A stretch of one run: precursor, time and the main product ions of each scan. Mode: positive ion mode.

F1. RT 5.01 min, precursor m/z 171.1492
55.055 (10), 69.071 (4), 72.045 (55), 83.086 (13), 88.953 (1), 89.072 (57), 93.053 (1), 93.058 (3), 94.061 (1), 97.008 (1), 148.018 (3), 171.149 (100)

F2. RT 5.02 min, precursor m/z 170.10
55.935 (3), 65.039 (1), 66.926 (1), 66.929 (1), 88.969 (1), 92.050 (13), 93.058 (22), 128.951 (12), 146.961 (11), 146.982 (1), 153.070 (1), 160.977 (1), 170.097 (100)

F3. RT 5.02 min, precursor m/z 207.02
55.019 (28), 74.938 (4), 102.957 (5), 115.021 (6), 115.964 (100), 116.972 (30), 119.017 (2), 129.980 (4), 133.975 (47), 143.016 (39), 156.991 (8), 165.991 (14), 175.043 (3), 184.002 (30)

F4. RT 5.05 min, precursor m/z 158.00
57.071 (5), 78.998 (16), 97.008 (52), 102.092 (9), 106.992 (28), 115.964 (4), 125.003 (100), 139.018 (5)

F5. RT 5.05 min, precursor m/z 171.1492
55.055 (9), 66.928 (1), 69.071 (1), 72.045 (52), 83.086 (13), 88.953 (1), 89.072 (54), 93.058 (3), 94.061 (3), 148.019 (1), 171.149 (100)

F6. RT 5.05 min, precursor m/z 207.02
55.019 (28), 102.957 (2), 115.021 (3), 115.965 (100), 116.972 (26), 133.975 (43), 142.976 (2), 143.016 (30), 156.991 (6), 165.991 (11), 184.002 (28)

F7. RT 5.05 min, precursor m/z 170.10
55.935 (2), 65.039 (1), 70.958 (1), 88.969 (1), 92.050 (14), 93.058 (20), 128.951 (11), 146.961 (9), 170.097 (100)

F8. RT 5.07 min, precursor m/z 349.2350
57.892 (3), 77.048 (3), 87.070 (2), 153.089 (5), 219.136 (10), 224.846 (3), 280.241 (3), 349.235 (100)

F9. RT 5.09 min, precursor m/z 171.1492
55.055 (10), 69.071 (3), 72.045 (55), 83.086 (13), 89.072 (63), 93.058 (2), 94.061 (1), 171.149 (100)

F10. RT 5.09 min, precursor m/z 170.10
55.935 (2), 65.039 (1), 66.925 (1), 66.928 (1), 88.969 (2), 92.050 (12), 93.058 (21), 128.951 (11), 146.962 (10), 146.981 (1), 170.097 (100)

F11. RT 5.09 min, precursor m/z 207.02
55.019 (31), 57.936 (2), 66.881 (3), 66.885 (4), 115.021 (3), 115.965 (100), 116.972 (33), 119.017 (2), 133.975 (47), 143.016 (38), 156.990 (6), 165.991 (7), 175.042 (3), 184.002 (31)

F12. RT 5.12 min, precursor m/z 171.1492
55.055 (10), 69.070 (2), 72.045 (56), 83.086 (15), 89.072 (65), 94.061 (1), 171.149 (100)

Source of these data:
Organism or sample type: Penicillium viridicatum
Mass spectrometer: Q Exactive Plus
Preparation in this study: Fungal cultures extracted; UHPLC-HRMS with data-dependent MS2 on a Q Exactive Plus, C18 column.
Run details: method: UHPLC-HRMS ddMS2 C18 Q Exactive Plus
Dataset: environmental fungi dataset 01
